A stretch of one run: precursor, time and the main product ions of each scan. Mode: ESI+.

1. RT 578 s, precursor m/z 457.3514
strong (>30%): 123.0731 190.9020 252.0782 331.9830 247.0832 132.0998 218.9174 226.9451 348.9677 438.9352 242.8437 398.2576 454.4724 455.1994

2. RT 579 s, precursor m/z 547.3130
strong (>30%): 479.3271 547.3087 480.3325 545.3677
medium (5-30%): 211.0466 311.1374 481.3500 197.0155 211.9907 140.9988 214.1071 401.0096 90.9747 135.0004

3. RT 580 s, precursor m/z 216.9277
strong (>30%): 215.0923 176.1015 80.9425 90.9755

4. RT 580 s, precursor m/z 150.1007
strong (>30%): 150.1019
medium (5-30%): 133.0743 136.0968 110.0834 91.0518 134.0689
weak (<5%): 123.0909

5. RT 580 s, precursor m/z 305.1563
strong (>30%): 305.1548
medium (5-30%): 190.0221 212.2353 303.1385 155.9675 258.0050 91.0505 169.0284
weak (<5%): 82.0243 162.0441 215.1232 263.0989 80.9379 118.9762

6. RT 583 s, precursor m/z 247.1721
strong (>30%): 124.0859
medium (5-30%): 148.0868 165.1146 83.0575 124.0658 125.0902 151.0933
weak (<5%): 189.0044 206.1234 206.0401 162.9993

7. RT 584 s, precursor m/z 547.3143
strong (>30%): 479.3226
medium (5-30%): 547.3145 480.3292 481.3275 479.1434 545.3710 211.0432 111.0497 298.3553 479.2604 215.0852 318.9983 343.2112 299.8731

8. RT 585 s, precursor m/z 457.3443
strong (>30%): 457.3402
medium (5-30%): 147.0140 371.1805 117.0900 80.9396 318.9967 264.8675 395.2415 82.9466 138.0923 265.9707 455.4184 90.9767 161.0197

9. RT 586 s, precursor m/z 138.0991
strong (>30%): 138.1025
medium (5-30%): 98.0926 97.0838 123.0792 81.0612

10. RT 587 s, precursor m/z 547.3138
strong (>30%): 479.3240
medium (5-30%): 545.3604 480.3201 547.3097 545.4272 124.9369 233.0275 107.9651 226.9532 491.1212 80.9482 545.2322 480.2499 544.3786

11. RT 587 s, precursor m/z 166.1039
strong (>30%): 124.0874
medium (5-30%): 84.0430 125.0842
weak (<5%): 148.0973 123.0648 97.0754 138.0970 82.0668 107.0532

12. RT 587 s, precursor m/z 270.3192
strong (>30%): 270.3170
medium (5-30%): 85.1012
weak (<5%): 203.0732 101.0720 182.8951 134.0246 154.1559 86.1049 186.0334 124.0889 228.1223 210.0481 190.0995

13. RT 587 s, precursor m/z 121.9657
strong (>30%): 121.9653 95.0628

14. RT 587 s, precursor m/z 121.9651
strong (>30%): 121.9655
medium (5-30%): 103.9559

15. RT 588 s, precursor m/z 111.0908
strong (>30%): 111.0905
medium (5-30%): 110.0650 111.0540

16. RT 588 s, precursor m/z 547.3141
strong (>30%): 479.3240 547.3098 480.3216
medium (5-30%): 545.3732 311.1347 123.1177 489.3191 124.9380 420.9558 205.9803 295.0963 441.0430 544.3320 225.0693

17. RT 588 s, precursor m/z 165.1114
strong (>30%): 165.1143 124.0866
medium (5-30%): 83.0593 125.0697 123.0908 146.0709 136.0979
weak (<5%): 147.0936 84.0406 134.1009 121.0870

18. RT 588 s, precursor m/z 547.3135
strong (>30%): 479.3253
medium (5-30%): 545.3655 481.3304 480.3296 243.1585 218.9872 544.3985
weak (<5%): 140.9727 507.2153 486.2608 367.9667 465.2561 233.0007 383.0112

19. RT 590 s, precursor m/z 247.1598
strong (>30%): 124.0866
medium (5-30%): 206.1394 148.0876 165.1205 208.0827 207.1422 187.1437 149.0888 208.1093 189.1118 203.1024
weak (<5%): 112.0740 80.9453 125.0872

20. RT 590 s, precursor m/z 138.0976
strong (>30%): 138.1014
medium (5-30%): 137.1060 137.0699
weak (<5%): 137.1517

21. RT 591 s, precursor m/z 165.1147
strong (>30%): 124.0869 165.1117
medium (5-30%): 125.0753 148.0878 149.0714 149.1135 128.0421 80.0443 108.0015 126.0856
weak (<5%): 122.0447 84.0431

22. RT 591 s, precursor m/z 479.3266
strong (>30%): 479.3212
medium (5-30%): 311.1328 98.9851 124.9366
weak (<5%): 445.2444 311.2998 436.9610 435.3535 87.9782 267.1779 237.0800 90.9746 140.9754 226.0235

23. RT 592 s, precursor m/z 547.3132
strong (>30%): 479.3244 547.3095
medium (5-30%): 480.3274 311.1368 545.3641 508.3552 123.0595 472.0084
weak (<5%): 226.9461 170.0386 436.9789 190.0163 274.9536 431.8763

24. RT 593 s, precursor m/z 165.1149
strong (>30%): 165.1126 124.0854
weak (<5%): 83.0633 137.1046 123.0945 125.0553 84.0431 148.0895 136.0867

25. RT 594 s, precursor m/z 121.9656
strong (>30%): 121.9653
medium (5-30%): 107.0594

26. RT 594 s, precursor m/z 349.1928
strong (>30%): 270.0625 347.1365 347.3105 291.1441 331.2570 204.9627 347.1760 160.9760 204.1289 305.9875 305.1433

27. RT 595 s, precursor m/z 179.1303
strong (>30%): 119.0498 91.0522 137.1129
medium (5-30%): 120.0491 146.9893 96.0801 121.0678 148.0829 163.0820

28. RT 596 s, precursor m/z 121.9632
strong (>30%): 121.9658
medium (5-30%): 82.0637

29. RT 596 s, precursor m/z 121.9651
strong (>30%): 121.9657
medium (5-30%): 84.9300

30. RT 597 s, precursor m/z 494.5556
strong (>30%): 158.9658 233.0299 90.9754 428.1192 491.3324 457.3444 162.9990 258.9354 168.0449 326.9644 354.0478 161.0128 302.8330 259.0930

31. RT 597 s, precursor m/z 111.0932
strong (>30%): 111.0917
medium (5-30%): 97.0134 88.0031

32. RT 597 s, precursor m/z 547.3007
strong (>30%): 479.3244
medium (5-30%): 545.3622 480.3283 124.9367 481.3314 243.9364 480.2767 141.0633 175.0356 276.9786 254.0530
weak (<5%): 508.0169 167.9565 336.9897

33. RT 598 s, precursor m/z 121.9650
strong (>30%): 121.9660 80.9392
medium (5-30%): 81.0429

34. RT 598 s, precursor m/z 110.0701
strong (>30%): 110.0713
weak (<5%): 83.0600

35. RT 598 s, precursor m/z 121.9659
strong (>30%): 121.9649 95.0456

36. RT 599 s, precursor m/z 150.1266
strong (>30%): 150.1266 110.0815 135.0921
medium (5-30%): 91.0544 109.0787 92.0465 136.0809 82.9445 132.0587 95.0733 130.0630

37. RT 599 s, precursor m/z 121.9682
strong (>30%): 121.9652 122.0950

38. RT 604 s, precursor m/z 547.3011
strong (>30%): 479.3263 545.5002
medium (5-30%): 480.3352 545.3646 544.3903 311.1350 298.3439 107.9616 184.8967 313.1337 331.9556
weak (<5%): 241.1421 308.9496 124.9377

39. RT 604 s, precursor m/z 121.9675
strong (>30%): 121.9640
medium (5-30%): 103.9518

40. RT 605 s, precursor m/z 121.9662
strong (>30%): 122.0940 121.9648 121.0763

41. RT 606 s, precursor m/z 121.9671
strong (>30%): 121.9643 83.0630

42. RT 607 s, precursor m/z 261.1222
strong (>30%): 147.0802 155.0155 161.0959 132.0555 158.9611 82.9453 202.1392 221.1303 123.9443 172.0498 90.9767

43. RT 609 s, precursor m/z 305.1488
strong (>30%): 212.2363 168.0382 190.0216
medium (5-30%): 91.0538 87.9776 258.0097 188.7815 151.0118 90.9745 125.0294 213.2434 303.1839 303.2267 158.0197

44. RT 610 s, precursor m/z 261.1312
strong (>30%): 261.1302
medium (5-30%): 126.0298 204.0596 90.9790
weak (<5%): 157.0831 173.9662 233.0840 124.0874

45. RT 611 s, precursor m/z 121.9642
strong (>30%): 121.9652
medium (5-30%): 95.0607

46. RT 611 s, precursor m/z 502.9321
strong (>30%): 501.3383 368.9995 298.9688 168.0380 104.9917 322.9863 415.0080 438.2084 458.3043 301.1727 87.9723 228.9520
medium (5-30%): 457.8785 299.9889

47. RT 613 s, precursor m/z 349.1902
strong (>30%): 349.1866
medium (5-30%): 104.0178 317.9911 215.0982 81.0660 233.0349 311.0812 281.1698 162.9914 219.1371 211.0175 278.1212

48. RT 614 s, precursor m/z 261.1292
strong (>30%): 261.1314
weak (<5%): 138.1048 232.0767 259.1190 103.9477 126.0232 245.1550 190.0075 161.0984 90.9755

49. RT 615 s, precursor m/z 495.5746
strong (>30%): 495.5702
medium (5-30%): 158.9624 226.9509 98.9817 358.9683 493.5232 494.0396 147.0151
weak (<5%): 219.1198 476.8214 222.9624 232.9736 362.9221 213.0401

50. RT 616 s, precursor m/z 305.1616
strong (>30%): 212.2356 190.0271 168.0357 258.0046
medium (5-30%): 303.1388 169.0362 124.0866 91.0530 148.0090 303.1737 191.0265 171.9695 181.1230 189.9973

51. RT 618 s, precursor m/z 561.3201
strong (>30%): 559.5217 559.3806 561.3265
medium (5-30%): 158.9639 282.2787 515.3176 226.9521 140.0422 559.5737 422.9678 559.3211 488.9982 171.1189 423.1419

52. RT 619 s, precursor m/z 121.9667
strong (>30%): 121.9652
medium (5-30%): 94.0635

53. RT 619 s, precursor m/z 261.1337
strong (>30%): 90.9761
medium (5-30%): 145.0313 202.1018 217.1525

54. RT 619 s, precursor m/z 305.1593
strong (>30%): 305.1586
medium (5-30%): 168.0383 91.0526 190.0210 151.0079 170.0368 122.0172 213.2450
weak (<5%): 104.0129 190.1051 212.2243 285.2715 169.0340 155.9666

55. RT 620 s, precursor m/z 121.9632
strong (>30%): 121.9667
medium (5-30%): 120.0770

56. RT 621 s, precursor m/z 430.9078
strong (>30%): 226.9510 90.9764 429.2751
medium (5-30%): 362.9280 158.9633 190.0324 294.9476 80.9549 312.3074 429.3438 163.0001 291.9909 428.2954 227.9559

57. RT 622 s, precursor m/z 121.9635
strong (>30%): 121.9646 122.0946
medium (5-30%): 122.0734 121.0749

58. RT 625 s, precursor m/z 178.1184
strong (>30%): 119.0503 124.0846

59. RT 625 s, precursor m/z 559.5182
strong (>30%): 559.5206
medium (5-30%): 158.9633 87.0461 321.0354
weak (<5%): 173.1583 555.3387 194.1536 304.2627 457.2781 393.9692 556.7861 120.9685 124.0839 491.0097

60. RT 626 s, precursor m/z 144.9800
strong (>30%): 121.9659
medium (5-30%): 144.9824 131.9616
weak (<5%): 85.0396

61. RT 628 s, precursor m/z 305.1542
strong (>30%): 305.1574
medium (5-30%): 190.0216 91.0528 212.2361 168.0268 170.0298 214.0551 87.9766 236.9968
weak (<5%): 152.0058 151.0157 170.9606 267.1509 186.1247

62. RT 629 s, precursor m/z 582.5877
strong (>30%): 282.2801 537.5334 299.3127
medium (5-30%): 538.5266 281.3008 226.9516 300.3045 284.2886 369.1737 170.0428 173.9916 449.9297 512.9680 524.9928

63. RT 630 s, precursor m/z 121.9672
strong (>30%): 121.9661 122.0952 122.0744
medium (5-30%): 120.9681

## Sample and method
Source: Homo sapiens
MS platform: maXis impact HD
Preparation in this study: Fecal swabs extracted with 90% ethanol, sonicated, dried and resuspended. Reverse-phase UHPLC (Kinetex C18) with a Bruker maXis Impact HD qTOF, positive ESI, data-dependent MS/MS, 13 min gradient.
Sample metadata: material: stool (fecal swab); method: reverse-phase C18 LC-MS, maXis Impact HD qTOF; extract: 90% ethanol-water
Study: American Gut Phase 1 - Metabolomics
Keywords: human, stool, fecal, metabolome
MassIVE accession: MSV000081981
